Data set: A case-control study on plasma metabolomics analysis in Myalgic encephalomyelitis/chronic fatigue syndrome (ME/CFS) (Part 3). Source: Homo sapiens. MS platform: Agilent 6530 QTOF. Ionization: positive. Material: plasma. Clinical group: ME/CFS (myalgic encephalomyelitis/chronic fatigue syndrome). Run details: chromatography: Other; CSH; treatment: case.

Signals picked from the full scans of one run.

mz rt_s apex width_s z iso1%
162.119 199 2.4e3 4 - -
255.234 199 5.9e3 34 - -
436.334 199 5.6e3 10 - -
151.094 199 3.2e3 4 - -
228.108 199 3.1e3 6 - -
239.150 199 2.8e3 4 - -
750.556 199 2.7e3 25 - -
230.139 200 5.5e3 12 - -
426.197 200 3.7e3 10 - -
272.261 200 3.3e3 2 - -
571.426 200 2.7e3 6 - -
367.269 201 5.0e3 4 - -
606.973 201 4.3e3 29 - -
199.170 201 2.5e3 3 - -
592.952 201 3.1e3 6 - -
443.351 201 2.3e3 4 - -
350.298 202 5.5e3 4 - -
769.548 202 3.1e3 4 2 118
440.215 202 3.0e3 12 - -
390.283 202 2.2e3 7 - -
240.227 202 6.9e3 12 - -
725.518 202 6.1e3 3 2 86
747.531 202 5.7e3 2 2 112
323.196 202 3.3e3 13 - -
504.825 202 2.3e3 5 - -
283.264 203 2.5e3 4 - -
281.163 203 2.3e3 11 - -
703.506 203 7.6e3 3 2 87
152.047 203 3.1e3 6 - -
681.492 204 9.7e3 3 2 100
242.223 204 3.0e3 18 - -
186.992 204 2.4e3 9 - -
659.480 204 8.9e3 4 2 107
570.440 204 4.7e3 3 - -
439.458 204 2.9e3 3 - -
382.374 205 3.4e3 5 - -
300.147 205 7.8e3 65 - -
254.241 205 2.6e3 9 - -
138.126 206 3.9e3 11 - -
217.104 206 2.5e3 2 - -
261.147 206 9.0e3 3 - -
691.417 206 7.3e3 3 1 41
167.033 206 6.2e3 3 - -
449.333 206 4.0e3 4 - -
1213.881 207 3.0e3 2 - -
1124.815 208 5.3e3 4 1 60
1168.853 208 3.4e3 3 1 84
635.484 208 2.2e3 6 - -
458.417 208 5.5e3 3 - -
1124.826 208 3.8e3 3 1 85
482.283 208 3.6e3 2 - -
267.254 209 5.6e3 19 - -
1080.792 209 4.8e3 4 1 59
151.099 209 3.0e3 6 - -
772.593 209 2.6e3 8 - -
411.340 209 2.3e3 11 - -
425.445 210 9.2e3 3 - -
195.122 210 6.1e3 5 - -
439.459 210 3.6e3 10 - -
151.095 210 3.0e3 5 - -
544.924 210 2.8e3 4 - -
360.317 210 2.7e3 6 - -
1036.771 210 7.0e3 2 1 55
239.148 210 4.4e3 10 - -
302.149 211 2.4e3 6 - -
505.389 211 8.3e3 3 2 65
992.743 211 6.6e3 3 1 61
373.329 211 3.8e3 2 - -
272.262 211 2.5e3 5 - -
146.152 212 3.9e3 6 - -
153.136 212 3.2e3 5 - -
331.277 212 2.4e3 7 - -
410.473 212 2.3e3 4 - -
948.717 212 8.7e3 3 1 49
483.375 212 7.9e3 3 2 55
242.119 212 4.6e3 15 - -
228.104 212 4.2e3 13 - -
206.090 212 2.7e3 16 - -
595.492 213 2.5e3 5 1 58
367.266 213 6.7e3 10 - -
214.195 213 5.4e3 3 - -
409.375 213 3.4e3 2 - -
144.982 214 2.4e3 42 - -
518.880 214 2.3e3 3 - -
451.453 214 2.9e3 5 - -
239.152 215 3.1e3 5 - -
283.262 215 2.9e3 14 - -
364.353 215 5.9e3 4 - -
451.460 215 3.3e3 5 - -
750.561 215 2.6e3 5 - -
256.822 215 2.5e3 4 - -
228.208 216 6.7e3 20 - -
548.922 216 4.6e3 4 - -
693.529 216 3.1e3 5 - -
258.103 216 3.0e3 5 - -
195.122 217 6.4e3 91 - -
242.123 217 4.3e3 11 - -
568.422 217 3.1e3 3 - -
504.821 217 3.0e3 14 - -
381.294 217 2.9e3 4 - -
614.416 217 2.6e3 5 - -
502.823 217 4.3e3 56 - -
242.228 217 3.3e3 8 - -
159.027 217 2.2e3 3 - -
566.428 218 4.2e3 3 - -
267.253 218 4.1e3 8 - -
323.196 218 3.1e3 15 - -
276.199 218 2.9e3 7 - -
218.120 218 2.4e3 8 - -
728.587 219 8.2e3 3 1 43
647.509 219 4.2e3 4 - -
166.104 219 3.4e3 3 - -
153.136 219 3.1e3 7 - -
205.189 219 3.0e3 6 - -
138.124 220 3.6e3 4 - -
722.542 220 2.4e3 4 - -
684.560 220 7.0e3 3 1 47
165.114 220 3.5e3 11 - -
367.267 221 7.9e3 35 - -
230.139 221 5.4e3 22 - -
178.120 221 5.0e3 24 - -
381.289 221 3.3e3 9 - -
521.896 221 3.1e3 6 - -
270.022 221 2.9e3 8 - -
196.865 221 2.5e3 3 - -
587.946 221 2.3e3 10 - -
702.211 221 6.0e3 3 - -
703.213 221 4.6e3 3 - -
704.212 221 3.9e3 3 1 58
396.392 221 3.9e3 2 - -
697.652 221 3.0e3 2 - -
761.148 221 2.3e3 2 - -
269.250 221 2.3e3 4 - -
539.908 221 2.3e3 4 - -
1098.481 222 5.9e3 3 1 73
151.097 222 3.4e3 13 - -
398.403 222 2.7e3 4 - -
411.427 222 7.7e3 4 - -
640.538 222 7.4e3 3 - -
750.591 222 5.5e3 3 - -
544.921 222 3.9e3 30 - -
138.906 222 3.0e3 42 - -
884.255 222 2.8e3 3 1 83
870.236 222 2.4e3 3 1 75
302.146 223 3.8e3 5 - -
614.407 223 2.7e3 4 - -
390.285 223 2.5e3 9 - -
441.300 223 2.4e3 10 - -
764.576 223 2.2e3 6 - -
593.947 223 2.2e3 9 - -
471.104 223 3.9e3 3 - -
673.527 224 7.8e3 4 1 42
596.511 224 6.4e3 3 1 32
751.573 224 5.0e3 3 1 41
536.913 224 3.7e3 2 - -
748.036 224 3.0e3 5 - -
750.565 224 3.1e3 2 - -
255.236 225 5.5e3 4 - -
165.112 225 4.4e3 8 - -
420.317 225 4.0e3 5 - -
504.827 225 3.1e3 13 - -
371.316 225 3.0e3 8 - -
350.303 225 3.7e3 7 - -
450.354 225 3.5e3 16 - -
283.260 225 2.9e3 6 - -
440.212 226 3.1e3 6 - -
552.483 226 4.5e3 5 - -
426.200 226 3.8e3 10 - -
393.288 226 2.4e3 5 - -
150.026 227 2.8e3 4 - -
206.089 227 2.4e3 4 - -
383.368 228 2.3e3 3 - -
197.177 228 5.2e3 12 - -
369.428 228 3.6e3 8 - -
1006.659 228 2.4e3 2 - -
436.328 229 4.1e3 8 - -
242.123 229 3.3e3 6 - -
521.894 229 2.5e3 11 - -
246.241 230 2.3e3 25 - -
463.351 230 5.8e3 15 - -
420.319 230 5.8e3 11 - -
507.422 231 6.1e3 13 - -
258.099 231 4.3e3 25 - -
230.138 231 5.0e3 13 - -
206.092 231 2.8e3 11 - -
582.402 231 2.2e3 5 - -
139.122 232 8.7e3 61 - -
521.437 232 3.8e3 17 - -
219.206 232 2.7e3 25 - -
239.148 232 3.2e3 6 - -
381.294 232 2.9e3 4 - -
166.101 233 3.5e3 4 - -
560.949 233 3.5e3 16 - -
395.385 233 2.4e3 2 - -
440.213 234 4.4e3 2 - -
661.525 234 3.6e3 2 - -
140.902 234 2.6e3 15 - -
568.426 234 8.3e3 3 1 40
200.075 234 3.9e3 26 - -
136.068 234 3.0e3 4 - -
368.422 235 6.2e3 6 - -
242.122 235 3.8e3 25 - -
569.423 235 3.5e3 5 - -
258.098 235 3.9e3 18 - -
606.975 235 3.0e3 11 - -
214.193 236 7.7e3 56 - -
242.224 236 3.8e3 17 - -
350.310 236 2.6e3 3 - -
197.175 236 3.6e3 5 - -
151.097 236 2.6e3 6 - -
255.234 237 6.2e3 28 1 26
521.897 237 2.5e3 3 - -
592.949 238 2.5e3 7 - -
228.106 238 4.5e3 41 - -
250.987 239 5.2e3 34 - -
545.928 239 2.8e3 6 - -
197.176 239 7.1e3 61 - -
433.328 239 3.6e3 13 - -
504.819 240 3.0e3 16 - -
399.344 240 5.1e3 16 - -
165.113 240 4.4e3 26 - -
504.828 240 3.9e3 15 - -
687.541 240 2.3e3 4 - -
534.454 241 2.8e3 11 - -
254.242 241 2.7e3 14 - -
138.126 241 4.8e3 32 - -
465.388 241 2.2e3 11 - -
453.479 242 4.7e3 4 1 36
240.227 242 8.0e3 22 - -
440.214 242 4.3e3 17 - -
419.313 242 3.7e3 6 - -
560.954 242 2.6e3 8 - -
572.363 242 2.2e3 11 - -
283.262 243 2.7e3 10 - -
748.039 243 2.6e3 26 - -
230.139 243 5.4e3 45 - -
426.200 244 4.9e3 21 - -
302.142 244 2.7e3 7 - -
230.140 244 3.5e3 5 - -
493.407 245 4.6e3 38 - -
166.098 245 3.6e3 6 - -
436.328 245 2.9e3 10 - -
323.198 245 3.1e3 18 - -
276.200 245 2.6e3 6 - -
214.088 246 3.1e3 23 - -
250.989 246 3.6e3 9 - -
153.136 246 3.3e3 15 - -
545.931 246 2.8e3 20 - -
484.469 246 2.8e3 23 - -
272.258 246 2.5e3 3 - -
254.241 246 2.5e3 6 - -
239.148 247 3.5e3 6 - -
450.358 247 2.8e3 11 - -
352.253 247 2.6e3 3 - -
352.108 247 2.5e3 27 - -
464.386 247 3.9e3 7 - -
136.063 247 2.8e3 5 - -
206.090 247 2.5e3 7 - -
776.232 248 5.7e3 3 1 63
695.145 248 4.7e3 85 - -
283.264 248 2.3e3 9 - -
146.154 248 5.6e3 45 - -
750.557 249 2.9e3 35 1 54
592.955 249 2.7e3 3 - -
344.230 249 2.3e3 6 - -
697.526 250 4.6e3 4 - -
740.529 250 4.1e3 5 - -
166.102 250 3.2e3 3 - -
802.407 250 5.5e3 5 1 44
739.511 251 6.1e3 4 - -
500.465 251 2.7e3 9 - -
858.375 251 2.6e3 4 - -
250.985 251 2.6e3 5 - -
755.501 251 2.5e3 4 - -
806.553 251 7.5e3 6 - -
178.122 251 4.5e3 36 - -
801.412 251 4.0e3 2 - -
219.203 251 3.1e3 16 - -
698.528 251 2.9e3 4 - -
834.588 252 2.4e3 4 - -
548.466 252 2.3e3 7 - -
807.551 253 4.0e3 11 - -
522.463 253 8.8e3 4 1 29
538.367 253 4.3e3 6 - -
533.905 253 3.8e3 24 - -
805.556 253 3.2e3 4 - -
544.922 253 3.1e3 11 - -
152.051 253 3.0e3 11 - -
508.869 254 2.5e3 5 - -
560.948 254 3.0e3 16 - -
544.919 254 2.6e3 2 - -
218.120 254 2.5e3 3 - -
246.241 255 2.7e3 7 - -
1003.296 255 2.2e3 4 - -
138.123 255 3.1e3 3 - -
206.091 255 3.1e3 5 - -
783.498 255 2.7e3 10 1 69
162.121 255 2.7e3 5 - -
532.476 255 2.4e3 7 - -
495.344 256 9.7e3 4 1 31
352.247 256 3.5e3 15 - -
778.546 256 3.4e3 5 - -
869.647 256 3.3e3 4 1 53
723.539 256 5.7e3 4 1 50
534.451 256 4.8e3 12 - -
488.427 257 3.4e3 3 - -
350.254 257 3.0e3 5 - -
496.354 257 3.0e3 4 - -
447.344 257 2.9e3 8 - -
258.097 257 3.7e3 5 - -
599.504 257 3.5e3 4 - -
544.924 257 3.4e3 7 - -
765.541 257 2.9e3 8 - -
592.944 257 2.8e3 13 - -
766.539 257 2.6e3 8 1 59
144.980 257 2.4e3 3 - -
188.055 258 8.7e3 60 - -
381.287 258 2.4e3 5 - -
323.193 258 2.3e3 5 - -
151.097 258 4.2e3 11 - -
429.370 258 2.2e3 2 - -
242.120 259 4.3e3 7 - -
826.427 259 3.1e3 7 1 47
514.481 259 2.2e3 18 - -
548.476 259 3.0e3 13 - -
272.257 259 2.5e3 3 - -
804.553 260 5.0e3 17 - -
242.222 260 3.6e3 2 - -
854.571 260 2.4e3 3 - -
166.100 261 3.6e3 17 - -
258.102 261 3.9e3 13 - -
576.514 261 3.6e3 3 - -
704.525 261 3.1e3 6 1 53
491.382 261 2.4e3 7 - -
575.502 262 6.4e3 4 - -
677.559 262 3.2e3 4 1 57
159.028 262 2.2e3 3 - -
464.381 262 4.2e3 32 1 49
832.570 262 2.7e3 3 - -
352.110 262 2.6e3 8 - -
480.397 262 2.4e3 4 - -
447.352 263 3.5e3 6 - -
352.244 263 2.4e3 9 - -
435.321 263 5.9e3 16 - -
440.215 263 3.7e3 10 - -
250.988 263 3.0e3 7 - -
462.149 263 2.5e3 3 - -
453.228 264 6.0e3 28 - -
381.283 264 2.3e3 5 - -
302.144 264 3.1e3 16 - -
206.091 264 2.8e3 4 - -
151.094 264 2.7e3 3 - -
338.092 265 4.9e3 60 - -
153.136 265 3.2e3 10 - -
413.264 265 3.2e3 8 - -
727.575 266 6.5e3 7 1 45
560.948 266 2.5e3 27 - -
254.240 266 2.3e3 7 - -
774.564 266 7.8e3 5 1 46
242.123 266 4.3e3 7 - -
206.095 266 2.6e3 3 - -
140.902 266 2.3e3 4 - -
258.097 267 3.5e3 4 - -
162.118 267 2.3e3 6 - -
138.126 267 4.6e3 40 - -
816.433 267 3.8e3 4 - -
711.539 267 3.3e3 3 - -
368.421 267 2.4e3 16 - -
830.566 268 9.0e3 5 1 75
614.411 268 3.5e3 45 - -
502.822 268 3.1e3 17 - -
814.422 268 5.4e3 5 1 51
753.533 268 4.9e3 5 - -
275.275 268 4.2e3 19 - -
165.112 268 3.4e3 8 - -
855.404 268 2.8e3 5 - -
857.399 268 2.8e3 2 - -
254.824 268 2.3e3 10 - -
440.220 269 4.2e3 3 - -
592.944 269 2.6e3 4 - -
466.529 269 2.4e3 4 - -
804.552 269 3.5e3 8 - -
151.097 269 2.7e3 12 - -
250.985 269 2.7e3 6 - -
1227.760 269 2.2e3 3 - -
466.535 270 2.7e3 5 - -
151.093 270 2.6e3 5 - -
752.522 270 2.3e3 3 - -
300.146 270 6.5e3 41 - -
303.305 270 4.8e3 9 - -
632.528 270 3.4e3 6 1 48
856.577 270 2.4e3 6 - -
228.208 271 8.2e3 64 - -
618.513 271 8.1e3 6 - -
531.409 271 6.1e3 6 - -
548.926 271 3.8e3 34 - -
206.096 271 2.3e3 4 - -
792.552 272 7.6e3 5 1 48
228.107 272 4.2e3 28 - -
267.252 272 4.1e3 9 - -
